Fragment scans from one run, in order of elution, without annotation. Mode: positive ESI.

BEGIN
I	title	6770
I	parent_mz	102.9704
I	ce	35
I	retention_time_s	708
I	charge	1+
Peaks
65.903 ... 100
92.110 ... 86
60.053 ... 79
69.918 ... 73
END

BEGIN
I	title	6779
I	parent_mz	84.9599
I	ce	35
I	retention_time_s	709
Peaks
56.965 ... 100
65.346 ... 77
71.044 ... 63
END

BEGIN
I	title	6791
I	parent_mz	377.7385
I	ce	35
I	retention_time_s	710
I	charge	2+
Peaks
475.215 ... 100
489.231 ... 31
476.219 ... 24
228.979 ... 17
154.942 ... 13
172.953 ... 12
210.969 ... 11
447.184 ... 9
136.932 ... 9
457.204 ... 9
339.222 ... 8
490.234 ... 7
186.969 ... 7
242.995 ... 6
197.985 ... 5
168.958 ... 4
190.964 ... 4
215.995 ... 4
END

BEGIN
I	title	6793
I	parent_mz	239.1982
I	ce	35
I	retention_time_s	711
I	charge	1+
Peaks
239.199 ... 100
116.960 ... 8
70.997 ... 8
65.957 ... 7
67.896 ... 7
END

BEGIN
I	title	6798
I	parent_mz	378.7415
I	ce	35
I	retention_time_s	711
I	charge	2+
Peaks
476.219 ... 100
475.215 ... 94
458.208 ... 54
457.204 ... 53
136.932 ... 50
210.969 ... 40
154.942 ... 35
192.958 ... 21
477.221 ... 20
172.953 ... 17
228.979 ... 12
197.984 ... 11
321.212 ... 11
322.214 ... 11
447.184 ... 10
448.188 ... 9
459.211 ... 9
489.231 ... 8
END

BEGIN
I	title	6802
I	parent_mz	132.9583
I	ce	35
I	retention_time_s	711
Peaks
86.993 ... 100
105.004 ... 94
68.983 ... 65
119.019 ... 47
73.065 ... 14
101.009 ... 12
91.024 ... 9
71.939 ... 4
123.014 ... 4
72.968 ... 4
131.073 ... 4
END

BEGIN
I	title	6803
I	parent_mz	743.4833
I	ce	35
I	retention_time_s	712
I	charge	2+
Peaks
195.004 ... 100
743.486 ... 55
575.505 ... 31
549.490 ... 21
576.507 ... 10
81.070 ... 7
571.473 ... 7
95.086 ... 6
69.070 ... 6
176.993 ... 5
306.909 ... 4
586.167 ... 4
135.117 ... 4
97.102 ... 4
83.086 ... 4
109.102 ... 4
173.533 ... 3
71.086 ... 3
END

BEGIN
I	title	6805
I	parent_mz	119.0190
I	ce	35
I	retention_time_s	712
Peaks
58.504 ... 100
96.927 ... 92
101.290 ... 91
76.880 ... 86
88.693 ... 84
53.830 ... 80
55.351 ... 78
END

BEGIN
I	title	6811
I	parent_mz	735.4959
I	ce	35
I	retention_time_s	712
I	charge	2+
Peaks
575.506 ... 100
475.215 ... 52
576.509 ... 32
457.204 ... 27
598.224 ... 18
570.193 ... 13
290.935 ... 13
95.086 ... 12
81.070 ... 11
735.503 ... 11
447.184 ... 11
555.181 ... 11
895.493 ... 10
83.086 ... 10
69.070 ... 10
527.151 ... 9
121.102 ... 9
67.055 ... 8
END

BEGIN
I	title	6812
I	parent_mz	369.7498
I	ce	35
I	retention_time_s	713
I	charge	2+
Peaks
182.007 ... 100
695.453 ... 91
156.975 ... 85
459.238 ... 73
431.206 ... 66
238.033 ... 61
57.070 ... 58
696.456 ... 58
194.991 ... 47
220.023 ... 44
200.018 ... 41
295.212 ... 40
71.086 ... 40
173.546 ... 34
460.239 ... 29
575.508 ... 28
83.086 ... 26
81.070 ... 26
END

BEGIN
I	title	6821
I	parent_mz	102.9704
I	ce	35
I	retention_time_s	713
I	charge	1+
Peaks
81.837 ... 100
75.145 ... 89
63.954 ... 86
END

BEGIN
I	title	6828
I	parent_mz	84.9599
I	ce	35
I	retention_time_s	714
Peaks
56.965 ... 100
83.277 ... 61
64.531 ... 56
53.700 ... 50
62.325 ... 49
70.354 ... 48
64.804 ... 45
END

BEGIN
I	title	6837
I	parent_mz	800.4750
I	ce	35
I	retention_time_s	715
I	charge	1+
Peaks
475.215 ... 100
754.472 ... 78
457.204 ... 68
711.431 ... 54
321.211 ... 36
179.974 ... 31
447.184 ... 29
429.173 ... 21
339.222 ... 18
136.932 ... 18
293.180 ... 16
161.963 ... 16
154.942 ... 14
197.984 ... 14
500.245 ... 12
210.968 ... 12
489.231 ... 11
444.218 ... 10
END

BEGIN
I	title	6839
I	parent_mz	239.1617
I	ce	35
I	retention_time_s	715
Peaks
239.163 ... 100
90.896 ... 22
215.853 ... 19
180.831 ... 17
167.988 ... 16
68.076 ... 15
179.034 ... 13
END

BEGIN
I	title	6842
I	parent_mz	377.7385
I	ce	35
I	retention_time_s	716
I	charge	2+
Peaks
475.215 ... 100
489.231 ... 28
476.219 ... 22
228.979 ... 16
172.953 ... 13
154.942 ... 12
210.969 ... 10
136.932 ... 8
339.222 ... 8
447.184 ... 8
490.234 ... 7
457.204 ... 7
186.969 ... 6
242.995 ... 5
197.985 ... 4
190.964 ... 4
224.984 ... 4
168.958 ... 3
END

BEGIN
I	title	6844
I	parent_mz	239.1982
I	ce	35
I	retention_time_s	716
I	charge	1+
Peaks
239.199 ... 100
90.920 ... 8
169.124 ... 7
111.081 ... 7
84.960 ... 7
107.079 ... 7
180.178 ... 6
END

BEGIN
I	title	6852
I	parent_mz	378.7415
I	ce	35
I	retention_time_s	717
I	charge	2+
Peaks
476.218 ... 100
475.215 ... 92
457.204 ... 49
458.208 ... 48
136.932 ... 46
210.969 ... 39
154.942 ... 38
192.958 ... 20
477.222 ... 18
172.953 ... 14
197.985 ... 13
321.211 ... 13
228.979 ... 11
459.211 ... 10
322.215 ... 9
448.187 ... 7
429.173 ... 7
401.178 ... 7
END

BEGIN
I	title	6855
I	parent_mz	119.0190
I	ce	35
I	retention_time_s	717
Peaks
82.075 ... 100
116.874 ... 91
57.972 ... 84
72.081 ... 81
END

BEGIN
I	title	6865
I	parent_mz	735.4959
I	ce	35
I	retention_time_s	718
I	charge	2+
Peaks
575.505 ... 100
475.215 ... 38
457.204 ... 27
576.510 ... 19
570.193 ... 15
598.224 ... 13
95.086 ... 12
81.070 ... 9
290.935 ... 9
121.102 ... 8
735.498 ... 7
429.174 ... 7
67.055 ... 7
220.077 ... 7
293.181 ... 7
895.488 ... 7
109.102 ... 6
135.117 ... 6
END

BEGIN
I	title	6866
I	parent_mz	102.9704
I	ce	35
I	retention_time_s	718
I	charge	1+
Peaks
58.469 ... 100
56.965 ... 91
58.467 ... 87
51.794 ... 77
52.191 ... 76
END

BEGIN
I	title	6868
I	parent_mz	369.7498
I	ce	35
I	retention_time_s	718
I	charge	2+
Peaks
695.455 ... 100
182.007 ... 99
459.237 ... 92
431.206 ... 85
696.453 ... 82
57.070 ... 71
156.975 ... 70
200.017 ... 57
194.991 ... 46
486.258 ... 46
220.023 ... 46
639.212 ... 45
460.241 ... 44
210.219 ... 43
51.052 ... 42
81.780 ... 40
98.399 ... 39
61.085 ... 38
END

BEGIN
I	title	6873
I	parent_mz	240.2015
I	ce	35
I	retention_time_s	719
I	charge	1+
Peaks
240.202 ... 100
147.061 ... 65
140.143 ... 56
98.133 ... 51
END

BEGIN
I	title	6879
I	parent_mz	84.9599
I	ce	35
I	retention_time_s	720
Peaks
56.965 ... 100
56.816 ... 86
56.545 ... 80
60.304 ... 71
END

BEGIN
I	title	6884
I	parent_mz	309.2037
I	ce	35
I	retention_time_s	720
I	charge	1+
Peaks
309.205 ... 100
106.108 ... 6
84.960 ... 6
84.086 ... 6
130.135 ... 6
288.015 ... 6
110.041 ... 6
51.028 ... 5
END

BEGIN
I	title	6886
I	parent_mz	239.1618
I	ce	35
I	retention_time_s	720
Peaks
239.162 ... 100
208.093 ... 18
51.938 ... 16
235.990 ... 16
87.078 ... 15
56.947 ... 15
79.896 ... 14
END

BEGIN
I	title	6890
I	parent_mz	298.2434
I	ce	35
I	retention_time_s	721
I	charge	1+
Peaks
298.244 ... 100
84.960 ... 7
86.908 ... 6
71.900 ... 5
58.065 ... 5
264.099 ... 4
220.236 ... 4
END

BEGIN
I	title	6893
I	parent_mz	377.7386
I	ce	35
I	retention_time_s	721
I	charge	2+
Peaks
475.215 ... 100
489.231 ... 28
476.219 ... 21
228.979 ... 16
154.942 ... 14
172.953 ... 12
210.969 ... 10
447.184 ... 9
339.222 ... 9
490.234 ... 7
457.204 ... 7
136.932 ... 7
186.969 ... 6
242.995 ... 5
168.958 ... 4
197.984 ... 4
353.237 ... 3
215.995 ... 3
END

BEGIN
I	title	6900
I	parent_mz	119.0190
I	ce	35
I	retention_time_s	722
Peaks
56.562 ... 100
100.639 ... 99
53.729 ... 91
50.104 ... 90
85.104 ... 89
58.569 ... 89
98.017 ... 87
56.449 ... 84
END

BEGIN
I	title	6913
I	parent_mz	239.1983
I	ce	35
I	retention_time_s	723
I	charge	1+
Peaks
239.199 ... 100
153.022 ... 6
102.063 ... 6
65.936 ... 6
END

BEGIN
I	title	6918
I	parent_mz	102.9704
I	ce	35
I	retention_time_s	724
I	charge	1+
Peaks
50.945 ... 100
71.982 ... 96
85.215 ... 93
62.118 ... 91
84.267 ... 90
53.258 ... 82
78.632 ... 81
50.134 ... 80
56.036 ... 78
63.323 ... 74
END

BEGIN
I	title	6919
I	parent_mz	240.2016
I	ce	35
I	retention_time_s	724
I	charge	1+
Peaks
240.202 ... 100
57.847 ... 40
119.179 ... 39
98.644 ... 39
142.822 ... 36
97.703 ... 36
86.172 ... 35
234.090 ... 34
63.302 ... 32
END

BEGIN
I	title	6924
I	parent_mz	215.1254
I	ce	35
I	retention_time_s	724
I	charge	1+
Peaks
215.126 ... 100
95.086 ... 8
81.070 ... 8
59.088 ... 6
72.881 ... 6
187.242 ... 6
END

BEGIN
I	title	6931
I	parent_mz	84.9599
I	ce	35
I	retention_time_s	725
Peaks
56.965 ... 100
63.087 ... 73
80.429 ... 61
END

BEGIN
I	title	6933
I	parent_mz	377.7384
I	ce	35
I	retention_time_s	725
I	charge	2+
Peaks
475.215 ... 100
457.204 ... 43
154.942 ... 28
136.932 ... 24
476.220 ... 20
210.969 ... 19
458.207 ... 12
447.184 ... 11
172.952 ... 10
197.984 ... 9
192.957 ... 8
321.211 ... 8
228.980 ... 7
429.172 ... 7
401.178 ... 7
489.232 ... 7
339.222 ... 5
337.834 ... 5
END

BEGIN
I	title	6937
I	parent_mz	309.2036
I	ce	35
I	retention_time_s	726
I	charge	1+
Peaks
309.205 ... 100
80.948 ... 8
89.969 ... 6
176.790 ... 6
191.149 ... 6
144.140 ... 6
78.955 ... 6
240.935 ... 6
257.158 ... 5
61.004 ... 5
END

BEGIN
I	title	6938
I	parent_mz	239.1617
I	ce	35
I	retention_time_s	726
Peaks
239.163 ... 100
185.169 ... 20
52.038 ... 19
53.926 ... 19
END

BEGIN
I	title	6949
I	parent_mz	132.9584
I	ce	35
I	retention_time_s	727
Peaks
86.993 ... 100
105.004 ... 100
68.983 ... 76
119.019 ... 64
73.065 ... 30
101.009 ... 15
91.024 ... 12
88.866 ... 6
END

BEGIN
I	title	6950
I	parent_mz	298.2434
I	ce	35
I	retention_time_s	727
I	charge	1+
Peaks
298.244 ... 100
58.065 ... 8
295.308 ... 5
115.029 ... 5
139.134 ... 4
270.013 ... 4
196.048 ... 4
200.924 ... 4
END

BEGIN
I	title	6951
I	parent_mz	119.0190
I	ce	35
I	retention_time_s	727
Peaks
72.081 ... 100
69.070 ... 83
89.916 ... 80
53.081 ... 72
END

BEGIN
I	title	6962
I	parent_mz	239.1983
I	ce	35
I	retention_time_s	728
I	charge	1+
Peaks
239.199 ... 100
70.060 ... 7
58.044 ... 6
119.086 ... 6
111.041 ... 6
137.010 ... 6
END

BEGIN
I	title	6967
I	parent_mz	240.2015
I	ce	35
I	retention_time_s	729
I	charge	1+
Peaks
240.203 ... 100
123.164 ... 33
163.057 ... 32
END

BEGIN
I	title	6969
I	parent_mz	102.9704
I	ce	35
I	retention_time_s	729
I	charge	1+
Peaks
68.764 ... 100
87.248 ... 90
69.728 ... 88
64.439 ... 88
72.721 ... 87
50.947 ... 83
65.178 ... 81
66.888 ... 78
54.128 ... 76
END

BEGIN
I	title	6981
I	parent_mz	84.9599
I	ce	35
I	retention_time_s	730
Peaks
56.965 ... 100
50.607 ... 56
71.551 ... 55
67.096 ... 55
78.415 ... 54
74.163 ... 53
53.821 ... 53
66.294 ... 53
61.718 ... 51
76.450 ... 51
75.758 ... 50
53.742 ... 49
END

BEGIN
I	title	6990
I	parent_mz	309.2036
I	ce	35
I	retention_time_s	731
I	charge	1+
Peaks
309.205 ... 100
80.948 ... 9
281.089 ... 7
94.116 ... 7
59.050 ... 6
84.960 ... 6
74.985 ... 6
51.959 ... 6
END

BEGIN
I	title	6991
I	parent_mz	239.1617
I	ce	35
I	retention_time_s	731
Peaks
239.162 ... 100
186.014 ... 26
51.765 ... 21
176.472 ... 21
66.568 ... 21
188.432 ... 20
120.377 ... 19
114.321 ... 18
END

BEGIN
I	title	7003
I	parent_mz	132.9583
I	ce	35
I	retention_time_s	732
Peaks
105.004 ... 100
86.993 ... 99
68.983 ... 80
119.019 ... 54
73.065 ... 23
101.009 ... 12
123.014 ... 8
94.046 ... 7
72.961 ... 6
END

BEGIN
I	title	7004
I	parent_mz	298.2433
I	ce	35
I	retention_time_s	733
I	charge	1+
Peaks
298.244 ... 100
94.918 ... 5
58.065 ... 5
60.950 ... 5
END

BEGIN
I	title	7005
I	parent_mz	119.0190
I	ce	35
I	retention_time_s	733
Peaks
113.888 ... 100
110.688 ... 81
56.342 ... 76
76.027 ... 75
57.728 ... 74
81.813 ... 70
98.586 ... 70
END

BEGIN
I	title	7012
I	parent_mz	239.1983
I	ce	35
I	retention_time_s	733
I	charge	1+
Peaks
239.199 ... 100
228.980 ... 7
59.949 ... 5
END

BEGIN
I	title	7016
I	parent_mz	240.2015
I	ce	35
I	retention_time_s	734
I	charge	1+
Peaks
240.202 ... 100
67.983 ... 39
155.198 ... 35
64.991 ... 29
END

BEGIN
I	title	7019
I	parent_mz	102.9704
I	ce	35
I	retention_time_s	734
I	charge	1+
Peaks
94.148 ... 100
82.085 ... 98
91.017 ... 92
END

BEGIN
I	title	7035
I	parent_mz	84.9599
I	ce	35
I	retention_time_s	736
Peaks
56.965 ... 100
56.097 ... 89
65.506 ... 83
83.161 ... 79
80.995 ... 74
76.423 ... 72
50.524 ... 71
END

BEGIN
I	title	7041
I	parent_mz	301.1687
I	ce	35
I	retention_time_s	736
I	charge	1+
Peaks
84.960 ... 100
301.169 ... 77
56.965 ... 29
70.981 ... 23
273.174 ... 22
161.012 ... 19
286.121 ... 18
295.146 ... 17
298.276 ... 15
289.919 ... 14
END

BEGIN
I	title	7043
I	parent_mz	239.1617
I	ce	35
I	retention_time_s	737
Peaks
239.162 ... 100
72.039 ... 20
57.981 ... 19
184.870 ... 19
146.190 ... 18
55.995 ... 18
END

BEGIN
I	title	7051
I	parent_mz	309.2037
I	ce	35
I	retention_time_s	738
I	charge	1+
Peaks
309.205 ... 100
80.948 ... 14
152.199 ... 7
146.975 ... 6
94.887 ... 6
END

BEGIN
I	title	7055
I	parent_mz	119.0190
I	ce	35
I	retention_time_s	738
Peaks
72.418 ... 100
65.426 ... 97
61.023 ... 86
END

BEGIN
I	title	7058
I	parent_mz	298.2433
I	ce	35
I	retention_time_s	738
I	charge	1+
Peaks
298.245 ... 100
58.065 ... 8
66.036 ... 4
67.885 ... 4
END

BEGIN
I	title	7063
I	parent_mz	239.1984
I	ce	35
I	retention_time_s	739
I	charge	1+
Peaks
239.199 ... 100
182.577 ... 6
103.367 ... 6
100.784 ... 5
67.705 ... 5
160.162 ... 5
88.764 ... 5
61.641 ... 5
94.164 ... 5
62.367 ... 5
96.357 ... 5
65.287 ... 5
53.106 ... 5
END

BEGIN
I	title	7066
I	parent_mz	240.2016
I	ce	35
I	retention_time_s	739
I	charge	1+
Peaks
240.202 ... 100
209.858 ... 46
60.010 ... 44
63.048 ... 42
END

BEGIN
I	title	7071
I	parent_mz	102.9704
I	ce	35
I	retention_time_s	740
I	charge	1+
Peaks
78.645 ... 100
88.627 ... 93
91.879 ... 87
84.442 ... 84
55.968 ... 84
86.355 ... 83
58.487 ... 83
82.442 ... 82
55.389 ... 78
58.389 ... 75
84.195 ... 71
END

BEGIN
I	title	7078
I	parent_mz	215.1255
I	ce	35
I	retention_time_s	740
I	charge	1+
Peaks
215.126 ... 100
149.998 ... 11
149.981 ... 8
95.086 ... 8
115.125 ... 8
150.007 ... 8
64.948 ... 8
146.997 ... 7
91.058 ... 7
96.004 ... 7
END

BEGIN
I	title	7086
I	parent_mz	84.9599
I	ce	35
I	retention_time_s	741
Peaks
56.965 ... 100
53.239 ... 80
53.987 ... 72
70.096 ... 71
52.827 ... 65
END

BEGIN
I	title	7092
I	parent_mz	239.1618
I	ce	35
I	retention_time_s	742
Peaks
239.163 ... 100
220.944 ... 22
102.042 ... 19
END

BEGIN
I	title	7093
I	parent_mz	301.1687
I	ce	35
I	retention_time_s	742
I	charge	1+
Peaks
84.960 ... 100
301.169 ... 93
273.174 ... 43
56.965 ... 39
231.163 ... 19
70.981 ... 18
150.031 ... 17
132.938 ... 17
169.890 ... 17
215.132 ... 16
108.117 ... 16
END

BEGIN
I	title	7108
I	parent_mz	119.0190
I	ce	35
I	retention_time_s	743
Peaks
107.378 ... 100
115.280 ... 92
94.953 ... 86
72.151 ... 80
53.962 ... 80
51.803 ... 77
70.400 ... 75
51.629 ... 75
END

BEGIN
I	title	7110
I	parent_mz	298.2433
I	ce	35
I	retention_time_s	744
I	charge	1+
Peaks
298.244 ... 100
153.807 ... 8
51.792 ... 7
88.676 ... 7
205.696 ... 7
245.593 ... 7
93.531 ... 7
193.661 ... 6
57.130 ... 6
122.380 ... 6
105.186 ... 6
86.671 ... 6
68.226 ... 6
60.130 ... 6
66.102 ... 6
END

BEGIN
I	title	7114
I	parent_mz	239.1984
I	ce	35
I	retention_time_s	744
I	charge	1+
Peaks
239.199 ... 100
205.874 ... 8
203.181 ... 7
56.948 ... 7
229.815 ... 7
162.091 ... 7
91.118 ... 6
98.934 ... 6
END

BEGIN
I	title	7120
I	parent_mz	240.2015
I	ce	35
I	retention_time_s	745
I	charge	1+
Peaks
240.203 ... 100
88.420 ... 74
78.267 ... 67
138.342 ... 65
142.549 ... 65
64.355 ... 64
116.767 ... 64
111.189 ... 63
83.962 ... 61
76.433 ... 59
89.754 ... 58
77.991 ... 58
79.701 ... 57
94.298 ... 57
73.316 ... 55
131.407 ... 53
END

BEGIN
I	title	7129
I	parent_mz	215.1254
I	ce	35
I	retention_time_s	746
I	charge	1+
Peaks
215.126 ... 100
150.005 ... 13
149.979 ... 13
53.960 ... 9
71.983 ... 9
149.995 ... 9
74.094 ... 8
END

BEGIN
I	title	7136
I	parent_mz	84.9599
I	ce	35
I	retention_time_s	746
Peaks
57.158 ... 100
62.839 ... 92
59.064 ... 90
69.057 ... 85
63.736 ... 82
63.878 ... 81
END

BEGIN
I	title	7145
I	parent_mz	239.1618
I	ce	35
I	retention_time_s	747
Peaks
239.163 ... 100
100.059 ... 30
171.946 ... 28
73.047 ... 28
84.960 ... 27
82.024 ... 26
END

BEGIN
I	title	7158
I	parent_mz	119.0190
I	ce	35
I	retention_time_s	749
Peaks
76.668 ... 100
65.219 ... 89
64.466 ... 87
66.557 ... 87
70.135 ... 82
59.188 ... 77
83.755 ... 77
56.140 ... 75
59.816 ... 74
57.917 ... 74
53.958 ... 72
END

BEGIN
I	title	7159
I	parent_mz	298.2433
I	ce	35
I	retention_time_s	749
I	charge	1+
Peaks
298.245 ... 100
266.707 ... 7
144.830 ... 6
50.961 ... 6
END

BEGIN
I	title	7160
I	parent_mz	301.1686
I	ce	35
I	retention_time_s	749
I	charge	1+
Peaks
84.960 ... 100
301.170 ... 86
273.175 ... 32
207.881 ... 25
117.869 ... 23
230.772 ... 23
289.358 ... 22
184.794 ... 20
END

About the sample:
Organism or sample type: Vibrio cholerae
Instrument: Thermo Fusion Orbitrap
Material: bacterial cells
Method: rp pos
Strain: N16961 background
Sample: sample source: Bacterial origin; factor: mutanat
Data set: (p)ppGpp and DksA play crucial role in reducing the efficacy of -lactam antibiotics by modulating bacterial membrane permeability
